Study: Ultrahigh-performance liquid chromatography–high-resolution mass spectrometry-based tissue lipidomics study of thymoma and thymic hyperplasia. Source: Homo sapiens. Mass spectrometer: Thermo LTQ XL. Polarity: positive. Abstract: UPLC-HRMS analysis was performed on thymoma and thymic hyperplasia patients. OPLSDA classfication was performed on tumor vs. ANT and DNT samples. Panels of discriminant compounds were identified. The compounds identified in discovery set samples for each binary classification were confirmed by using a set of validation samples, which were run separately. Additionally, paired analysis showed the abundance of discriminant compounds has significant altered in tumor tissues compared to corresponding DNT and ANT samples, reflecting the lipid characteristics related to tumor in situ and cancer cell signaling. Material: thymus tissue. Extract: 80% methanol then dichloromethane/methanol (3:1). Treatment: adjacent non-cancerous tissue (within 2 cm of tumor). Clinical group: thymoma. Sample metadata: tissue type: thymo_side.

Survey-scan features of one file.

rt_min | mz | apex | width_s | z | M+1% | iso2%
16.20 | 275.278 | 6.6e3 | 22 | - | - | -
16.20 | 980.806 | 6.5e3 | 7 | 1 | 63 | -
16.22 | 892.686 | 3.2e4 | 15 | - | - | -
16.22 | 224.196 | 1.1e4 | 11 | - | - | -
16.22 | 224.446 | 8.4e3 | 8 | - | - | -
16.22 | 966.393 | 7.7e3 | 11 | - | - | -
16.22 | 980.864 | 7.5e3 | 8 | - | - | -
16.22 | 966.812 | 6.9e3 | 14 | - | - | -
16.22 | 387.356 | 6.9e3 | 22 | - | - | -
16.22 | 429.384 | 6.2e3 | 7 | - | - | -
16.23 | 875.709 | 6.3e4 | 15 | 1 | 54 | -
16.23 | 102.757 | 5.7e4 | 10 | - | - | -
16.23 | 102.869 | 2.9e4 | 7 | - | - | -
16.23 | 384.336 | 2.8e4 | 12 | - | - | -
16.23 | 768.688 | 2.2e4 | 9 | - | - | -
16.23 | 898.753 | 1.3e4 | 7 | - | - | -
16.23 | 952.827 | 7.8e3 | 9 | - | - | -
16.23 | 1067.834 | 7.4e3 | 11 | 1 | 101 | -
16.23 | 920.704 | 6.9e3 | 9 | - | - | -
16.23 | 573.444 | 5.9e3 | 16 | - | - | -
16.23 | 217.692 | 5.8e3 | 13 | - | - | -
16.23 | 1041.823 | 5.3e3 | 13 | - | - | -
16.23 | 198.034 | 5.2e3 | 4 | - | - | -
16.25 | 896.716 | 2.2e4 | 7 | 1 | 44 | -
16.25 | 198.113 | 2.1e4 | 7 | - | - | -
16.25 | 896.862 | 1.9e4 | 9 | 1 | 46 | -
16.25 | 938.791 | 1.3e4 | 15 | 1 | 59 | -
16.25 | 896.907 | 1.0e4 | 9 | - | - | -
16.25 | 974.816 | 9.0e3 | 11 | - | - | -
16.25 | 870.837 | 8.8e3 | 6 | - | - | -
16.25 | 870.684 | 8.7e3 | 7 | - | - | -
16.25 | 874.763 | 8.2e3 | 4 | - | - | -
16.25 | 897.645 | 7.7e3 | 5 | - | - | -
16.25 | 339.337 | 7.3e3 | 9 | - | - | -
16.25 | 870.829 | 7.1e3 | 6 | - | - | -
16.25 | 384.381 | 5.4e3 | 10 | - | - | -
16.26 | 891.683 | 4.3e4 | 16 | - | - | -
16.26 | 754.690 | 2.3e4 | 15 | - | - | -
16.26 | 1068.346 | 1.6e4 | 9 | 1 | 104 | 84
16.26 | 199.989 | 1.5e4 | 12 | - | - | -
16.26 | 870.702 | 1.1e4 | 8 | - | - | -
16.26 | 939.818 | 7.6e3 | 13 | - | - | -
16.26 | 896.895 | 7.2e3 | 10 | - | - | -
16.26 | 896.645 | 7.1e3 | 7 | - | - | -
16.26 | 870.672 | 5.2e3 | 9 | - | - | -
16.28 | 925.829 | 9.6e3 | 6 | - | - | -
16.28 | 1006.818 | 8.1e3 | 16 | - | - | -
16.28 | 275.212 | 5.7e3 | 11 | - | - | -
16.28 | 158.964 | 5.4e3 | 5 | - | - | -
16.29 | 780.707 | 5.9e4 | 16 | - | - | -
16.29 | 804.779 | 2.1e4 | 8 | 1 | 60 | -
16.31 | 331.340 | 5.4e3 | 8 | - | - | -
16.32 | 755.693 | 1.1e4 | 14 | - | - | -
16.32 | 887.789 | 8.0e3 | 8 | - | - | -
16.34 | 884.770 | 7.0e4 | 7 | 1 | 51 | -
16.34 | 952.793 | 1.9e4 | 8 | 1 | 78 | -
16.34 | 443.420 | 1.9e4 | 64 | - | - | -
16.34 | 912.800 | 1.3e4 | 8 | - | - | -
16.34 | 384.324 | 1.2e4 | 28 | - | - | -
16.34 | 938.812 | 7.7e3 | 10 | - | - | -
16.34 | 168.123 | 6.5e3 | 7 | - | - | -
16.35 | 832.738 | 4.7e4 | 14 | - | - | -
16.35 | 976.831 | 1.5e4 | 7 | 1 | 86 | -
16.35 | 384.366 | 1.2e4 | 8 | - | - | -
16.35 | 384.314 | 6.3e3 | 22 | - | - | -
16.35 | 907.737 | 6.1e3 | 9 | - | - | -
16.37 | 781.710 | 2.5e4 | 16 | 1 | 28 | -
16.37 | 927.740 | 1.7e4 | 6 | 1 | 78 | -
16.37 | 863.708 | 6.7e3 | 6 | - | - | -
16.39 | 102.533 | 4.1e4 | 6 | - | - | -
16.39 | 170.066 | 3.2e4 | 7 | - | - | -
16.39 | 102.645 | 2.1e4 | 5 | - | - | -
16.39 | 943.713 | 1.7e4 | 5 | 1 | 56 | -
16.39 | 790.672 | 7.8e3 | 24 | - | - | -
16.39 | 910.783 | 7.7e3 | 19 | 1 | 75 | -
16.39 | 953.755 | 6.8e3 | 8 | - | - | -
16.39 | 975.818 | 5.9e3 | 16 | - | - | -
16.40 | 384.335 | 2.4e4 | 16 | - | - | -
16.40 | 833.741 | 2.3e4 | 13 | - | - | -
16.40 | 700.626 | 8.1e3 | 19 | - | - | -
16.42 | 823.758 | 3.4e4 | 6 | - | - | -
16.42 | 799.677 | 1.3e4 | 6 | - | - | -
16.42 | 1145.367 | 1.0e4 | 6 | - | - | -
16.42 | 797.744 | 1.0e4 | 7 | - | - | -
16.43 | 851.710 | 6.6e4 | 12 | 1 | 56 | 15
16.43 | 876.792 | 4.3e4 | 4 | 1 | 20 | -
16.43 | 867.684 | 4.1e4 | 12 | 1 | 68 | -
16.43 | 825.694 | 3.7e4 | 7 | 1 | 47 | 14
16.43 | 841.668 | 1.9e4 | 12 | 1 | 73 | -
16.43 | 821.723 | 1.3e4 | 5 | - | - | -
16.43 | 800.683 | 1.1e4 | 5 | - | - | -
16.43 | 815.653 | 6.5e3 | 7 | - | - | -
16.45 | 413.381 | 8.0e3 | 8 | - | - | -
16.46 | 881.756 | 1.3e4 | 6 | - | - | -
16.46 | 211.692 | 8.4e3 | 10 | - | - | -
16.48 | 898.719 | 3.4e4 | 5 | 1 | 74 | -
16.48 | 950.797 | 1.0e4 | 7 | - | - | -
16.49 | 873.700 | 5.0e4 | 4 | - | - | -
16.49 | 873.843 | 3.6e4 | 6 | - | - | -
16.49 | 929.824 | 3.1e4 | 12 | - | - | -
